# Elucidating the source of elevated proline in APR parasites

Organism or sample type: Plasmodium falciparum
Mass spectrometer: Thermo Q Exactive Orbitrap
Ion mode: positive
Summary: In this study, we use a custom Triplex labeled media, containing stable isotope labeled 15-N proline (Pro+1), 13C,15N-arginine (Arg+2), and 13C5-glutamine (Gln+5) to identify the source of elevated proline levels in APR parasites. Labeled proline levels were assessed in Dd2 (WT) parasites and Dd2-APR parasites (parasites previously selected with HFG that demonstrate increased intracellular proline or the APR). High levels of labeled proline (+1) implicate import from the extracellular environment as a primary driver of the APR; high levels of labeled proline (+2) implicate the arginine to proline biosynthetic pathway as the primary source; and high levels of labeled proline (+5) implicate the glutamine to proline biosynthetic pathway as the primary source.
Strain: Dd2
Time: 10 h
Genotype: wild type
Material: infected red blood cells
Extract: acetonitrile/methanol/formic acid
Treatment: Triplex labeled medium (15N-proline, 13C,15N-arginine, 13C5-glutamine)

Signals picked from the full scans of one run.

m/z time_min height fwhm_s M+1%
255.944 8.80 5.9e5 8 -
214.918 8.80 5.5e5 8 -
152.947 8.80 2.6e5 14 -
323.932 8.80 1.6e5 11 -
171.006 8.80 1.6e5 7 -
136.931 8.80 1.3e5 17 -
214.079 8.81 1.1e5 5 -
195.969 8.81 3.8e5 24 -
168.016 8.81 3.5e5 9 7
102.034 8.81 3.3e5 10 -
236.995 8.81 1.3e5 17 -
282.905 8.81 3.1e5 10 -
208.040 8.81 2.6e5 9 -
325.926 8.81 1.4e5 13 -
250.939 8.82 3.0e5 9 -
296.971 8.82 2.5e5 8 10
79.018 8.82 1.6e5 9 -
193.974 8.82 2.0e5 16 -
248.150 8.82 1.3e5 6 -
88.023 8.83 1.3e5 2 -
214.100 8.83 1.2e5 5 -
154.942 8.83 1.1e5 13 -
284.900 8.83 1.1e5 11 -
100.079 8.84 1.6e5 10 -
138.055 8.84 1.1e5 11 -
214.008 8.85 1.3e5 4 -
306.076 8.85 2.9e5 4 -
77.038 8.86 3.7e5 4 -
100.102 8.86 1.5e5 5 -
214.171 8.86 1.4e5 3 -
88.023 8.87 1.2e5 2 -
214.100 8.87 1.1e5 3 -
100.087 8.88 1.4e5 2 -
214.124 8.88 1.2e5 11 -
214.079 8.89 1.2e5 10 -
100.065 8.89 1.1e5 3 -
214.100 8.91 1.3e5 5 -
214.173 8.91 1.5e5 3 -
245.945 8.92 1.7e5 28 -
226.901 8.92 1.2e5 28 -
220.935 8.93 2.1e5 28 -
100.102 8.94 1.5e5 1 -
156.042 8.95 5.0e5 4 -
257.147 8.95 2.6e5 3 -
204.919 8.95 1.4e5 28 -
100.066 8.95 1.2e5 3 -
214.008 8.96 1.4e5 3 -
214.101 8.96 1.3e5 5 -
244.911 8.97 1.2e5 20 -
413.267 8.99 1.2e5 20 -
222.929 9.00 1.5e5 28 -
77.038 9.01 3.8e5 43 -
214.007 9.01 1.4e5 3 -
214.121 9.01 1.1e5 5 -
294.888 9.02 1.1e5 20 -
297.917 9.02 1.1e5 19 -
214.101 9.03 1.3e5 2 -
250.178 9.04 3.9e5 49 -
214.079 9.04 1.2e5 8 -
190.108 9.05 1.5e5 5 -
214.172 9.05 1.4e5 3 -
288.922 9.05 2.0e5 28 -
100.049 9.06 1.4e5 1 -
214.123 9.06 1.1e5 7 23
198.113 9.06 1.1e5 3 -
142.948 9.07 4.3e5 10 -
100.102 9.07 1.4e5 2 -
214.171 9.08 1.3e5 2 -
266.173 9.09 1.3e5 14 18
198.177 9.09 1.3e5 7 -
214.124 9.10 1.2e5 1 -
274.901 9.11 1.4e5 22 -
214.101 9.11 1.3e5 5 -
298.083 9.11 1.2e5 4 -
214.058 9.11 1.1e5 3 -
100.087 9.12 1.2e5 2 -
100.102 9.13 1.5e5 1 -
142.948 9.13 4.7e5 5 -
375.224 9.14 1.7e5 6 24
214.055 9.15 1.2e5 16 -
132.102 9.16 3.1e5 25 -
177.180 9.16 1.7e5 2 -
100.086 9.17 1.2e5 1 -
214.008 9.17 1.3e5 2 -
198.112 9.17 1.1e5 1 -
214.172 9.18 1.4e5 2 -
198.259 9.19 1.2e5 2 -
71.062 9.19 1.9e5 2 -
175.980 9.19 1.3e5 5 -
176.117 9.20 5.0e5 5 -
178.269 9.20 1.3e5 2 -
283.054 9.20 1.1e5 4 -
118.086 9.20 6.3e5 6 -
178.117 9.20 5.6e5 6 6
664.117 9.20 5.1e5 7 27
160.093 9.20 5.0e5 6 9
158.093 9.20 1.5e5 5 -
181.091 9.20 1.2e5 4 -
159.096 9.21 1.9e5 5 -
197.101 9.21 1.8e5 4 -
